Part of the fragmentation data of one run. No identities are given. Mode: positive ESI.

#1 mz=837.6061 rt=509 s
mz: [142.0262, 184.0764, 322.2691, 374.3065, 375.2539, 376.2683, 393.2678, 462.2376, 470.3448, 483.3443, 483.3702, 484.3522, 485.2489, 485.3676, 486.3021, 486.3702, 487.3668, 835.5809]
intensity: [3, 5, 4, 8, 19, 6, 3, 2, 2, 2, 3, 11, 2, 100, 3, 31, 8, 2]

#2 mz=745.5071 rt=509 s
mz: [125.0210, 333.2443, 374.3100, 375.2563, 376.2598, 377.2662, 393.2673, 394.2703, 395.2760]
intensity: [2, 2, 1, 100, 20, 3, 89, 20, 3]

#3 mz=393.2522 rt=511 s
mz: [93.0717, 95.0859, 105.0701, 113.0594, 119.0843, 138.0667, 145.1023, 157.1072, 159.1214, 179.0392, 181.0172, 183.0317, 195.0481, 205.0609, 249.2308, 333.2502, 334.2554, 349.2082]
intensity: [29, 43, 49, 51, 24, 24, 24, 26, 26, 26, 26, 27, 29, 38, 27, 100, 27, 35]

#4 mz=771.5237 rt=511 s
mz: [184.0756, 333.2466, 393.2671, 394.2698, 395.2731, 401.2724, 402.2744, 403.2879, 404.2906, 405.2856]
intensity: [1, 3, 100, 15, 2, 20, 7, 57, 11, 1]

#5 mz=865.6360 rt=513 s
mz: [227.1071, 228.1089, 321.2805, 322.2852, 403.2881, 404.2925, 405.2944, 483.3528, 484.3582, 485.3667, 486.3713, 487.3717]
intensity: [6, 1, 9, 1, 33, 8, 2, 14, 27, 100, 26, 5]

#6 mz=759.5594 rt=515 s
mz: [125.0008, 184.0754, 185.0791, 375.2559, 376.2591, 379.2862, 380.2875, 381.2845, 401.2710, 402.2751, 403.1974, 403.2857, 404.2893, 405.3020, 406.3051]
intensity: [1, 100, 5, 5, 3, 14, 2, 1, 5, 1, 1, 26, 10, 7, 2]

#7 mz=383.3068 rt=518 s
mz: [81.0695, 91.0548, 93.0698, 95.0856, 105.0701, 107.0854, 109.1009, 119.0869, 121.1011, 123.1170, 133.1015, 135.1168, 147.1192, 149.1321, 161.1332, 175.1486, 205.1983, 323.2308]
intensity: [18, 35, 47, 100, 39, 66, 72, 30, 69, 22, 38, 56, 41, 16, 32, 17, 18, 20]

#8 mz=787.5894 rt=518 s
mz: [184.0755, 399.2401, 401.2704, 402.2755, 403.2873, 404.2893, 405.3024, 406.3058, 407.3102, 433.2998]
intensity: [9, 1, 16, 14, 8, 2, 100, 24, 3, 1]

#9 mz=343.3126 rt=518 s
mz: [77.0360, 79.0558, 81.0674, 93.0693, 94.0731, 95.0856, 96.0884, 97.1013, 107.0853, 108.0905, 109.0787, 109.1026, 121.1013, 123.1170, 135.1177, 149.1331, 163.1521, 289.2937]
intensity: [8, 8, 12, 44, 7, 100, 12, 11, 46, 6, 6, 88, 75, 20, 59, 31, 6, 6]

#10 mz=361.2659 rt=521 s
mz: [91.0536, 93.0694, 95.0488, 95.0853, 105.0689, 107.0488, 107.0850, 109.1009, 117.0718, 119.0859, 121.0647, 121.1010, 131.0858, 133.1029, 135.0807, 143.0870, 145.1023, 205.1606]
intensity: [12, 12, 100, 18, 12, 25, 10, 13, 11, 14, 10, 12, 19, 10, 9, 9, 13, 11]

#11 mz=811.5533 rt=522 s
mz: [184.0740, 401.2702, 402.2735, 431.3146, 433.2971, 434.3025, 435.3037]
intensity: [6, 25, 4, 2, 100, 25, 4]

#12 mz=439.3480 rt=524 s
mz: [107.0846, 119.0862, 121.1016, 133.1011, 135.1180, 147.1175, 149.1334, 161.1329, 163.1503, 175.1496, 189.1657, 191.1810, 192.1865, 201.1666, 203.1817, 204.1850, 205.1990, 249.1883]
intensity: [10, 11, 13, 14, 17, 16, 17, 14, 9, 9, 59, 54, 8, 19, 100, 19, 21, 10]

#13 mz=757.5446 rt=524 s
mz: [184.0748, 185.0802, 379.2854, 380.2910, 401.2707, 402.2744, 403.2771]
intensity: [37, 2, 19, 4, 100, 26, 3]

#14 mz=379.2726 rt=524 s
mz: [81.0360, 95.0488, 98.9742, 113.0588, 129.0472, 133.0632, 135.1176, 147.0825, 147.1123, 148.1212, 157.1054, 171.1155, 311.1944, 329.2091, 347.2879, 377.2345]
intensity: [31, 52, 100, 59, 42, 28, 58, 44, 35, 30, 30, 41, 39, 33, 33, 32]

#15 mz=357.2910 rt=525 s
mz: [79.0526, 81.0670, 87.0368, 93.0710, 95.0859, 96.0884, 97.0992, 107.0855, 109.1003, 110.1044, 121.1026, 122.1064, 123.1143, 124.1212, 135.1153, 149.1286, 261.2592, 285.0127]
intensity: [9, 15, 6, 40, 85, 16, 13, 19, 100, 11, 23, 6, 27, 7, 36, 7, 7, 6]

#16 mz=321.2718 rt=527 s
mz: [91.0530, 93.0687, 95.0489, 95.0864, 107.0854, 109.1014, 113.0592, 114.0629, 119.0832, 121.1016, 128.0640, 131.0873, 133.1023, 135.1194, 145.1008, 149.1321, 159.1171, 185.1306]
intensity: [9, 16, 35, 16, 12, 16, 100, 9, 12, 12, 8, 23, 10, 13, 20, 8, 9, 8]

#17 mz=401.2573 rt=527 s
mz: [93.0677, 95.0485, 96.0547, 105.0708, 113.0597, 117.0688, 119.0849, 125.0207, 159.1167, 161.1347, 209.1225, 299.2424, 333.2194, 341.2463, 357.2158, 358.2239, 375.2273, 376.2312]
intensity: [14, 17, 11, 9, 100, 9, 9, 43, 9, 10, 10, 13, 11, 11, 11, 9, 15, 8]

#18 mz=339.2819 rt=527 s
mz: [79.0532, 81.0701, 91.0545, 93.0702, 95.0858, 97.0647, 107.0842, 109.1000, 119.0862, 121.1028, 122.1032, 123.1188, 124.1202, 133.1028, 135.1173, 149.1306, 163.1510, 279.2723]
intensity: [12, 24, 28, 24, 100, 11, 28, 77, 8, 42, 7, 13, 11, 11, 25, 18, 9, 8]

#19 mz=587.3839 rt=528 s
mz: [113.0600, 188.1155, 209.1215, 210.1287, 218.1272, 219.0225, 301.2552, 333.1758, 333.2120, 357.2119, 361.2084, 375.2257, 376.2286, 398.2654, 398.7649, 399.2227, 417.2371, 418.2368]
intensity: [24, 8, 100, 5, 77, 12, 10, 8, 12, 23, 9, 58, 15, 15, 11, 22, 16, 6]

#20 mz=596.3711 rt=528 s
mz: [95.0486, 113.0597, 133.1015, 173.0116, 183.0339, 187.0274, 205.1604, 235.0652, 237.0786, 301.2570, 302.2601, 319.2662, 333.1767, 334.1821, 335.1722, 373.1870, 435.2098, 437.2066]
intensity: [23, 58, 19, 20, 23, 25, 19, 21, 20, 100, 25, 23, 95, 29, 32, 46, 40, 19]

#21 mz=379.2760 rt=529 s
mz: [91.0540, 93.0694, 95.0487, 95.0853, 105.0699, 107.0488, 107.0852, 113.0598, 117.0700, 119.0858, 121.1009, 131.0856, 133.1017, 135.1177, 136.0401, 145.1021, 147.1175, 219.2128]
intensity: [10, 11, 50, 10, 11, 8, 9, 100, 7, 8, 13, 10, 8, 13, 8, 8, 7, 8]

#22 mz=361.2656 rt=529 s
mz: [81.0330, 91.0536, 93.0700, 95.0489, 95.0844, 105.0688, 107.0492, 107.0848, 117.0711, 119.0849, 121.0654, 129.0708, 131.0859, 133.1032, 135.0808, 145.1015, 171.1193, 185.1356]
intensity: [12, 24, 11, 100, 18, 16, 27, 13, 13, 12, 13, 12, 12, 10, 15, 18, 11, 11]

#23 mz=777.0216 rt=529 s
mz: [125.0212, 209.1219, 218.1274, 398.2634, 398.7650, 399.2664, 401.2711, 402.2744]
intensity: [2, 6, 5, 15, 8, 2, 100, 15]

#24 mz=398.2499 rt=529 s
mz: [95.0487, 98.9739, 113.0591, 116.9873, 121.1013, 125.0225, 134.9972, 158.9967, 201.0103, 209.1225, 218.1265, 219.0217, 333.2171, 334.2196, 357.2128, 361.2074, 375.2240, 376.2271]
intensity: [22, 33, 100, 10, 13, 18, 15, 10, 10, 33, 10, 14, 53, 10, 28, 18, 77, 16]

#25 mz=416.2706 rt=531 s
mz: [107.0869, 108.0452, 109.1025, 134.0253, 136.0392, 151.0756, 152.0350, 154.0523, 161.1336, 180.0312, 204.0682, 218.0837, 222.0785, 232.0995, 236.0938, 246.1147, 260.1321, 274.1466]
intensity: [12, 9, 9, 8, 100, 13, 53, 27, 9, 13, 18, 14, 13, 22, 10, 12, 8, 8]

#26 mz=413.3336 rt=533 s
mz: [95.0863, 109.1010, 110.0592, 136.0402, 151.0759, 152.0344, 154.0500, 177.0949, 180.0300, 191.1080, 204.0674, 205.1228, 218.0800, 222.0767, 232.0998, 236.0905, 246.1105, 264.1245]
intensity: [15, 21, 15, 91, 70, 100, 18, 17, 20, 31, 35, 29, 23, 16, 27, 25, 14, 16]

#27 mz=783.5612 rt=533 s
mz: [125.0214, 184.0754, 401.2709, 402.2746, 403.2774, 405.3021, 406.3050]
intensity: [2, 4, 100, 50, 9, 23, 5]

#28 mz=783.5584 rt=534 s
mz: [125.0219, 184.0747, 209.1208, 401.2708, 402.2740, 403.2773, 405.3022, 406.3057]
intensity: [1, 5, 1, 100, 30, 4, 50, 5]

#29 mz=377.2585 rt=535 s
mz: [91.0527, 95.0493, 95.0853, 109.1012, 113.0598, 117.0705, 121.1006, 131.0862, 133.0996, 135.1207, 136.0412, 145.1026, 171.1168, 185.1363, 213.1660, 219.2102, 245.2300, 301.2568]
intensity: [12, 44, 14, 13, 100, 8, 17, 23, 19, 11, 9, 10, 15, 17, 9, 24, 11, 9]

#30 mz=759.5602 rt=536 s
mz: [125.0200, 184.0746, 185.0785, 345.2794, 377.2708, 378.2738, 379.2767, 401.2728, 402.2750, 403.2769, 405.3020, 406.3051, 407.3087]
intensity: [1, 54, 3, 2, 100, 24, 4, 7, 7, 2, 82, 20, 3]

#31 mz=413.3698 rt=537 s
mz: [107.0843, 121.1019, 133.1005, 147.1153, 149.0968, 150.0997, 152.0385, 161.0974, 161.1349, 163.1111, 174.1045, 175.1123, 176.1209, 189.1287, 190.1325, 203.1458, 204.1541, 411.3038]
intensity: [3, 4, 2, 3, 100, 10, 2, 3, 2, 2, 9, 12, 3, 83, 12, 8, 4, 2]

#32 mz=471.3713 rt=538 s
mz: [105.0608, 111.0836, 146.0203, 160.0389, 161.1349, 175.1489, 176.0290, 178.0516, 187.1402, 193.0207, 196.0620, 203.1796, 237.1062, 240.0108, 267.1323, 305.0647, 469.3331]
intensity: [26, 27, 34, 27, 27, 30, 45, 67, 27, 33, 100, 28, 30, 28, 27, 27, 28]

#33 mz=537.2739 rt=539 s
mz: [104.1082, 184.0741, 187.1243, 407.2260, 422.2488, 435.2284, 435.2543, 436.2681, 437.2765, 438.2772, 449.2353, 463.2503, 508.2526, 509.3001, 510.3000, 511.3067, 521.2565, 522.2680]
intensity: [13, 15, 8, 9, 12, 8, 8, 10, 33, 15, 10, 21, 12, 100, 31, 14, 12, 19]

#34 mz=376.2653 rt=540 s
mz: [81.0704, 91.0544, 95.0464, 95.0760, 107.0880, 113.0510, 121.0994, 131.0002, 135.1185, 149.0122, 164.9895, 167.0258, 223.0496, 321.2120, 322.2172, 339.2252, 340.2289, 357.2327]
intensity: [11, 11, 13, 9, 8, 9, 11, 40, 14, 28, 9, 12, 51, 22, 12, 100, 28, 39]

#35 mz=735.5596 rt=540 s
mz: [135.1172, 184.0767, 208.9986, 223.0493, 244.1541, 265.2539, 337.2063, 339.2231, 376.2798, 376.7772, 377.2699, 378.2719, 379.2865, 380.2890, 381.2895, 397.2251, 405.3031]
intensity: [1, 2, 2, 2, 3, 2, 1, 3, 5, 2, 32, 12, 100, 23, 3, 2, 1]

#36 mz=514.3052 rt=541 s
mz: [134.0612, 160.0396, 166.0536, 178.0524, 196.0607, 220.0631, 238.0722, 242.1212, 256.2645, 283.2669, 354.2459, 355.2504, 372.2562, 373.2685, 394.2763, 412.2904, 413.3049, 512.5132]
intensity: [26, 33, 9, 75, 12, 11, 41, 10, 26, 27, 40, 10, 100, 13, 9, 64, 11, 8]

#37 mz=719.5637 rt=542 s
mz: [184.0740, 197.0799, 211.1381, 231.0322, 333.2453, 335.1203, 335.1728, 337.1679, 339.1438, 363.2898, 364.2932, 377.2712, 378.2747, 379.2848, 380.2935, 381.2888, 405.2285, 405.3007]
intensity: [9, 8, 17, 10, 12, 10, 11, 10, 16, 100, 9, 67, 21, 64, 12, 11, 9, 12]

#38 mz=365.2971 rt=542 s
mz: [79.0528, 81.0688, 91.0541, 93.0696, 95.0853, 105.0692, 107.0857, 109.1014, 110.1032, 119.0847, 121.1012, 123.1181, 133.1005, 135.1161, 147.1162, 149.1328, 161.1331, 175.1518]
intensity: [12, 20, 41, 62, 100, 54, 72, 60, 11, 45, 93, 15, 44, 58, 16, 19, 17, 17]

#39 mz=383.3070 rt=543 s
mz: [81.0682, 91.0533, 93.0689, 95.0850, 105.0691, 107.0857, 109.1011, 119.0852, 121.1010, 123.1162, 133.1013, 135.1171, 147.1182, 149.1343, 161.1328, 175.1491, 205.1981, 287.2765]
intensity: [19, 47, 57, 100, 46, 70, 57, 37, 96, 19, 51, 69, 43, 25, 28, 27, 12, 13]

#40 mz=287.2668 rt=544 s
mz: [91.0533, 93.0688, 95.0856, 105.0690, 107.0858, 109.1002, 119.0865, 121.1011, 123.1167, 133.1021, 135.1161, 147.1172, 149.1318, 161.1333, 175.1484, 189.1666, 191.1839, 205.1954]
intensity: [53, 69, 40, 62, 75, 25, 69, 100, 14, 81, 46, 50, 18, 42, 30, 14, 19, 21]

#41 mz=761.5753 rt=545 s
mz: [184.0746, 185.0779, 211.1382, 377.2704, 378.2731, 379.2852, 380.2883, 381.2906, 401.2738, 402.2771, 405.3014, 406.3051, 407.3082]
intensity: [19, 2, 2, 30, 7, 42, 10, 1, 1, 1, 100, 25, 3]

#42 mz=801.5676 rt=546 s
mz: [121.0996, 123.1113, 135.1183, 154.0519, 245.2317, 263.2346, 287.2748, 359.2608, 377.2699, 405.3005, 406.3040, 416.2858, 417.2711, 419.1975, 419.2808, 420.2852, 421.2193, 421.2884]
intensity: [2, 2, 2, 4, 2, 2, 2, 3, 2, 48, 10, 9, 6, 2, 100, 24, 2, 4]

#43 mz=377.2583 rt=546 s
mz: [91.0510, 93.0652, 98.9764, 103.0377, 107.0847, 113.0554, 119.0846, 121.1022, 135.1169, 145.1018, 159.1163, 173.0144, 178.9800, 179.1127, 219.2181, 238.2541, 335.1758, 351.2285]
intensity: [30, 25, 24, 42, 54, 73, 32, 100, 37, 34, 45, 24, 32, 36, 29, 45, 30, 35]

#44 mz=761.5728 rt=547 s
mz: [184.0745, 185.0765, 319.2635, 377.2699, 378.2741, 379.2848, 380.2885, 401.2701, 402.2745, 403.2785, 405.3015, 406.3040, 407.3071]
intensity: [28, 2, 1, 75, 18, 30, 6, 4, 4, 1, 100, 27, 4]

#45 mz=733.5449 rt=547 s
mz: [319.2639, 377.2701, 378.2737, 379.2847, 380.2889]
intensity: [2, 100, 24, 27, 5]

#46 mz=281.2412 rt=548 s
mz: [81.0693, 91.0535, 93.0686, 95.0850, 97.0999, 105.0693, 107.0845, 109.1005, 119.0848, 121.0998, 133.1015, 135.1170, 147.1169, 149.1339, 161.1332, 175.1492, 189.1646, 245.2271]
intensity: [23, 52, 30, 100, 19, 42, 40, 75, 62, 37, 66, 20, 49, 18, 28, 18, 19, 29]

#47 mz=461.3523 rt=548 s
mz: [95.0862, 109.1013, 136.0899, 137.0964, 149.0974, 163.1139, 164.0840, 165.0918, 166.0965, 177.0925, 189.0929, 191.1077, 203.1070, 205.1238, 219.1378, 426.3546, 444.3662, 445.3690]
intensity: [3, 4, 2, 4, 9, 6, 17, 100, 11, 8, 3, 6, 3, 14, 3, 3, 13, 4]

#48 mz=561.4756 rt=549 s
mz: [95.0850, 97.0999, 109.1007, 111.1165, 119.0851, 121.1013, 123.1171, 133.1007, 135.1174, 147.1175, 149.1325, 161.1330, 163.1501, 175.1493, 179.1440, 189.1641, 245.2287, 263.2393]
intensity: [42, 26, 55, 28, 26, 30, 37, 51, 32, 53, 38, 52, 30, 45, 27, 34, 100, 79]

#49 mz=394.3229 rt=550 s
mz: [86.0959, 87.1001, 91.0536, 93.0689, 95.0855, 105.0695, 107.0850, 109.1019, 119.0863, 121.0999, 132.1019, 133.1019, 135.1150, 147.1168, 161.1332, 175.1488, 189.1640, 245.2252]
intensity: [83, 6, 16, 9, 23, 13, 7, 13, 14, 24, 100, 21, 13, 16, 10, 9, 6, 5]

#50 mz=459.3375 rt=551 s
mz: [95.0857, 107.0861, 119.0847, 121.1001, 135.1172, 149.0962, 162.0211, 163.1146, 165.0918, 166.0961, 175.1137, 177.0929, 191.1085, 203.1093, 203.1449, 205.1250, 219.1392, 337.2065]
intensity: [6, 6, 6, 6, 6, 16, 6, 8, 100, 13, 8, 20, 19, 9, 5, 20, 7, 8]

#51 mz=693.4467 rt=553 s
mz: [170.9957, 174.9915, 181.0522, 189.0075, 191.0016, 199.0322, 203.0236, 211.0294, 225.0424, 227.0448, 239.0598, 335.1679, 336.1766, 337.1699, 338.1745, 339.1656, 355.1917, 379.2877]
intensity: [8, 16, 8, 32, 8, 8, 20, 11, 14, 8, 12, 21, 14, 100, 16, 41, 15, 17]

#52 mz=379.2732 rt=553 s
mz: [98.9720, 109.1033, 121.0997, 135.1180, 149.0124, 167.0213, 187.0204, 219.0639, 264.2722, 321.2141, 322.2163, 339.2248, 340.2257, 341.2322, 343.2150, 357.2281, 358.2289, 359.2350]
intensity: [10, 10, 7, 8, 20, 8, 10, 9, 9, 8, 21, 100, 39, 12, 11, 9, 10, 7]

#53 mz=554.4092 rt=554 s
mz: [123.1192, 130.9997, 135.1171, 149.0131, 149.1327, 167.0235, 198.1299, 207.1381, 223.0517, 244.1519, 321.2144, 322.2143, 339.2230, 339.2969, 340.2265, 357.2337, 376.2781, 395.2447]
intensity: [8, 12, 7, 21, 10, 7, 8, 9, 24, 7, 22, 9, 100, 9, 25, 15, 19, 11]

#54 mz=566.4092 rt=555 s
mz: [102.0888, 104.1057, 105.0673, 116.9853, 123.1168, 173.1193, 184.0748, 185.0770, 210.1260, 311.2950, 312.2981, 339.2223, 359.2246, 368.3557, 369.3603, 394.3707, 437.2226, 564.4401]
intensity: [11, 47, 7, 7, 23, 7, 53, 7, 9, 46, 7, 35, 10, 100, 23, 8, 7, 18]

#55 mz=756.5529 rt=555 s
mz: [184.0742, 185.0783, 210.1279, 303.2712, 359.2269, 370.2710, 373.2354, 376.3228, 377.2426, 379.2846, 380.2872, 388.2746, 400.2771, 400.7784, 401.2427, 401.2788, 403.2854, 404.2888]
intensity: [57, 2, 2, 2, 2, 1, 2, 4, 2, 20, 2, 3, 6, 3, 1, 2, 100, 10]

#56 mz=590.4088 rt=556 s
mz: [95.0850, 109.0991, 123.1183, 173.0120, 189.1233, 198.1247, 210.1314, 219.0237, 303.2748, 335.2296, 359.2278, 360.2266, 377.2389, 378.2478, 400.2785, 400.7816, 401.2357, 419.2513]
intensity: [15, 13, 12, 11, 40, 21, 32, 12, 13, 18, 100, 27, 87, 15, 39, 16, 41, 33]

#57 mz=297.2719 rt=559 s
mz: [91.0531, 93.0688, 95.0844, 97.0642, 97.1020, 107.0844, 109.0998, 111.0810, 121.1016, 125.0950, 135.1164, 139.1106, 149.1300, 163.1485, 167.1433, 177.1644, 247.2430, 265.2550]
intensity: [36, 65, 66, 35, 24, 62, 45, 23, 68, 18, 100, 18, 38, 27, 15, 21, 28, 30]

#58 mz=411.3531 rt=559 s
mz: [95.0832, 109.0999, 119.0848, 121.1005, 133.1019, 135.1169, 147.1171, 149.1338, 161.1326, 175.1487, 177.1646, 187.1491, 189.1640, 191.1801, 201.1658, 203.1805, 215.1804, 217.1960]
intensity: [41, 62, 47, 45, 48, 62, 56, 50, 87, 100, 51, 46, 80, 63, 45, 100, 42, 38]

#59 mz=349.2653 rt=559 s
mz: [93.0694, 95.0812, 98.9761, 105.0709, 109.0649, 119.0842, 123.0805, 135.0832, 135.1152, 179.1441, 180.1460, 193.1601, 223.1068, 233.1903, 285.2602, 293.2120, 294.2179, 331.2679]
intensity: [1, 1, 2, 2, 4, 2, 10, 3, 1, 100, 13, 3, 2, 1, 1, 4, 2, 2]

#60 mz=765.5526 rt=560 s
mz: [98.9738, 184.0781, 186.0786, 225.0784, 321.2809, 343.2672, 359.2289, 383.1688, 385.1523, 403.2854, 404.2873, 405.2888, 406.2813, 409.2856, 478.3299, 705.5527, 706.5565, 763.4133]
intensity: [2, 5, 3, 2, 2, 4, 2, 3, 2, 100, 24, 6, 2, 3, 2, 3, 2, 2]

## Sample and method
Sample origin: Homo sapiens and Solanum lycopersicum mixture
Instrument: maXis
Preparation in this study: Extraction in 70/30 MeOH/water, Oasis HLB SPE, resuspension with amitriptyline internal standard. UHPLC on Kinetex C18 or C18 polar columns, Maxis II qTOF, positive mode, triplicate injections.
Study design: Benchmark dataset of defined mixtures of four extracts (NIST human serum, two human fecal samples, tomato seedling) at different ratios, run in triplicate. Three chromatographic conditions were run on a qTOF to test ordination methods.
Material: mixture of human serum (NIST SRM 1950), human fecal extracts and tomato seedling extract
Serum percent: 0
Extract: 70/30 methanol/water, SPE Oasis HLB
Dataset: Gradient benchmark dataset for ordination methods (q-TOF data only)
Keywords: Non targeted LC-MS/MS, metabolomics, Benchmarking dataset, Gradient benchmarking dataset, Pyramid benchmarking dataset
